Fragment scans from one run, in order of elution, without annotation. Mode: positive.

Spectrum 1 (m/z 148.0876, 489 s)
# major
148.0848	123.9656	104.0436

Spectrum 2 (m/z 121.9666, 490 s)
# major
121.9684	103.9519
# minor
95.0601

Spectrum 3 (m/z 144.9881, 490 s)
# major
131.9604	121.9672
# minor
118.0824	104.0461

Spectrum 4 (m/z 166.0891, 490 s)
# major
151.0108	125.0660	124.0861	84.0385
# minor
148.0855	121.0752

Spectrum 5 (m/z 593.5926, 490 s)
# major
593.5963	327.3348	310.3076	309.3251
# minor
477.1672	425.1736	312.2590	311.3144	175.1310	101.0577

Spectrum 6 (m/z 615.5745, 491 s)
# major
615.5729	140.0692
# minor
356.9999	329.1484	305.2098	271.1467	231.9518	178.8997	175.1301	165.0573

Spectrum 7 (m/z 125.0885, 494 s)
# major
125.0865
# minor
88.8109	83.0567

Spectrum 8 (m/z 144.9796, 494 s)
# major
144.9819	121.9651
# minor
131.9614	122.9665	104.0400	103.0508	102.0639

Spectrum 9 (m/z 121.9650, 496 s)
# major
121.9654	103.9590
# minor
107.0638

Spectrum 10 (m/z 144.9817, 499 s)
# major
144.9804	121.9661
# minor
131.9572	104.0480	103.9525	102.0763

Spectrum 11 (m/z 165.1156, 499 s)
# major
165.1125	125.0777	124.0839
# minor
148.0835	138.0500	123.0942	107.0605	83.0565

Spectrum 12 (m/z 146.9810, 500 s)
# major
146.9802	123.9621
# minor
133.9572	131.9566	130.0208	124.9585	122.9895	121.9669	105.9549	104.0417

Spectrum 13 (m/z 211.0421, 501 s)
# major
168.0790	152.0077
# minor
211.0435	195.0169	151.0483	141.0373

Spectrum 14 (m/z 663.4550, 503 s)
# major
663.4604	607.4017	551.3277	496.2683	495.2703	439.2048	383.1396	327.0786
# minor
552.3272	117.0880

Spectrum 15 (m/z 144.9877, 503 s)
# major
121.9650	104.0481
# minor
131.9598	122.9671	103.9578

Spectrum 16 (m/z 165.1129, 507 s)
# major
165.1105	124.0857
# minor
149.0807	147.0907	125.0689

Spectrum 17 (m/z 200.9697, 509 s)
# major
200.9692	177.9597
# minor
162.0858	137.9662	108.9061	107.0494

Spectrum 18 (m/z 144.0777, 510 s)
# major
121.9677
# minor
144.0781	131.9599	103.9537	101.0665	85.0393

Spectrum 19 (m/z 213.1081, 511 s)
# major
170.0723	152.0064	87.9741

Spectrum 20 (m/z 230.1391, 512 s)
# major
230.1400
# minor
189.1108	188.0261	184.8887	184.0761	172.0854	149.0678

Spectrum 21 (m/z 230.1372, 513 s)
# major
230.1375
# minor
215.0363	190.8968	189.1075	184.8916	174.0981	170.0688	149.0656	147.0686	114.0447

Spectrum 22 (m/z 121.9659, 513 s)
# major
122.0940	121.9662
# minor
122.1717

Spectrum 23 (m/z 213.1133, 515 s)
# major
213.1167
# minor
197.0647	115.0540

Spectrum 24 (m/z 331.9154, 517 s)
# major
330.3400	308.9010	259.0913	237.1840	208.1255	207.1255	165.1122
# minor
327.9138	313.2811	162.9085

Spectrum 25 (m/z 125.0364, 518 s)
# major
124.0865
# minor
125.0831	125.0281	124.0367	123.9638

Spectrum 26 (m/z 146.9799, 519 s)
# major
146.9772	123.9635
# minor
144.9866	130.0206	121.9654	119.9765

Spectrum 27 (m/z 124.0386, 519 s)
# major
124.0419	115.9733

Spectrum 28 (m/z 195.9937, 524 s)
# major
191.9908	190.9852	179.1064	173.9717	172.9776	167.9716	155.9635	154.9650	129.9840	83.9288

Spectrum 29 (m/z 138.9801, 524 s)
# major
116.9710
# minor
138.9777	132.9876	126.9672	115.9632	111.9703	99.9482	98.9594	88.0229

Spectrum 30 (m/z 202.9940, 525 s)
# major
197.9863	196.9742	179.1768	178.9626	177.9771	174.9927	150.9870	115.9835
# minor
151.9867	133.9887

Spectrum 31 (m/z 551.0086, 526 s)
# major
454.9174	247.9302	245.9326	229.9279	228.9048	151.9787	149.9836	134.9650	133.9705	115.9582

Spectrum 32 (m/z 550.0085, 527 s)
# major
543.9612	339.7996	319.9333	318.9312	248.9205	247.9303	175.9847	133.9691	117.9594	115.9606

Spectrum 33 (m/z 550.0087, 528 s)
# major
539.4985	536.9973	526.9930	508.9892	321.9286	319.9298	247.9307	151.9859	133.9700	95.0098

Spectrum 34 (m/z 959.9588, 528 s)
# major
959.9578
# minor
957.9882	843.9398	745.7502	718.7335	523.8960	318.7932	311.8406	305.8950	295.9262

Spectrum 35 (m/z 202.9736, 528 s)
# major
202.9760	178.9734	177.9806	160.9593	158.9841	134.9872
# minor
196.9673	194.9923	159.9695	115.9604

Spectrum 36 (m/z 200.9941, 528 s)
# major
178.9776	177.9800
# minor
178.9613	176.9822	176.9630	160.9561	159.9684	133.9939	132.9625	107.0470

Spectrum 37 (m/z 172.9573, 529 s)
# major
167.9803	167.9542	149.9391	131.9290
# minor
169.9520	148.9539	145.9780	143.9763	137.9627	117.9816

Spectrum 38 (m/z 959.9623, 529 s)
# major
959.9620
# minor
922.0230	893.6683	798.0224	735.0562	321.9159	318.7867	280.0304	221.0736	211.9549

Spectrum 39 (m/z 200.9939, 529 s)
# major
177.9787	159.9693
# minor
178.9700	177.8031	176.9836	160.9574	158.9779	156.9766	131.9800	89.9622

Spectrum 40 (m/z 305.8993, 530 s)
# major
284.8820	282.8824
# minor
280.8907	278.9426	278.8978	253.9090	245.8614	236.8668	214.9725	172.8621

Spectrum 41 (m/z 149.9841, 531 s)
# major
144.9826	140.9541	126.9735	123.9737	113.9618
# minor
131.9767	130.0159	129.9815	126.9494	116.9709

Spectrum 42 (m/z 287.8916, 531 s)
# major
283.8812	282.8824	226.8928
# minor
265.8797	264.8710	254.8883	246.8618	201.8623	190.8708	172.8602

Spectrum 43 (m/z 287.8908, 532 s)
# major
282.8838	226.8915
# minor
284.8860	283.8857	281.8845	280.8890	265.8767	246.8572	208.8884	178.9787

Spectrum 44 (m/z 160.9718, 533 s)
# major
160.9708	157.9731	141.9609	133.9888	131.9738	117.9791	115.9814	114.9578	113.9658	97.9710

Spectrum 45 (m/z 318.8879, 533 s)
# major
295.8697	272.8543	244.8594
# minor
290.9532	279.2002	274.8516	236.8192	208.8417	194.9571	193.9903

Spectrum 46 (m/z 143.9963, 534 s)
# major
134.0193	132.9706	121.9677	118.9891	117.9828	116.9723	115.9706	105.9375	98.9602	84.9577

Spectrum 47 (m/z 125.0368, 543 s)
# major
102.9723	84.9590
# minor
125.0340	120.9823	102.9453

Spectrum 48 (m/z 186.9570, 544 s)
# major
186.9543	181.9479	180.0147	163.9688	143.9637	138.9973	117.9824
# minor
177.0204	165.9570	154.9889

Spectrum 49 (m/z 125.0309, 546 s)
# major
84.9597
# minor
121.1472	121.0654	120.9811	120.9394	115.9668	102.9705

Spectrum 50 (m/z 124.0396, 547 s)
# major
124.0386	115.9601	113.9634	90.9453

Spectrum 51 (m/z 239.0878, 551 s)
# major
239.0913
# minor
233.0056	232.8761	215.9977	202.9758	200.0294	195.9915	178.9865	123.1185	123.0451

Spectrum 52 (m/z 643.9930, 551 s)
# major
632.2178	623.6075	622.1856	620.0060	599.7809	598.9834	585.8751	466.7037	439.9924

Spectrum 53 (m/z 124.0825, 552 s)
# major
124.0863	84.0440
# minor
116.9770

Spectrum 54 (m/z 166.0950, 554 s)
# major
166.0988	162.0120	148.0962
# minor
143.9986	142.9644	125.9913	125.0320	124.0843	120.9803	102.9745

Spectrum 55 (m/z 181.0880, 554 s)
# major
177.9773	159.9691	97.9679
# minor
177.9527	144.9765	141.9573	139.9829	131.9729	123.0485	113.9628

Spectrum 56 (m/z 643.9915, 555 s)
# major
639.2053	556.3557	472.4171	413.1396	354.9047	321.8722	319.8397	315.8914	284.0974	259.0164

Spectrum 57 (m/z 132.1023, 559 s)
# major
132.0993	86.0963
# minor
122.0213	113.9594

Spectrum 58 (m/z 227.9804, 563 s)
# major
204.9634	181.9482
# minor
206.9948	206.0368	204.9380	186.9583	167.1053	163.9325	124.9642	83.0218

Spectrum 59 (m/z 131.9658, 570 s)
# major
113.9645	108.9172	86.0979

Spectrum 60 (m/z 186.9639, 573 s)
# major
181.9485	163.9410	136.9511
# minor
169.1259	167.9919	163.1124	153.9525	145.9306	131.9733	114.9704

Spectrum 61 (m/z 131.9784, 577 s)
# major
113.9714	86.0950

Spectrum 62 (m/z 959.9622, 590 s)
# major
959.9722	957.9875	391.9414	344.9788	333.9183
# minor
561.8698	520.7189	453.9572	399.7931	152.0698

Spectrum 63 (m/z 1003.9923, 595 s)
# major
944.0002
# minor
979.3524	944.9788	813.9579	697.9879	575.0111	565.9499	550.7247	156.0807	84.9142

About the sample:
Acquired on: maXis
Sample: run type: blank
Title: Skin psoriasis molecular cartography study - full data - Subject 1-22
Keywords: Skin, Psoriasis
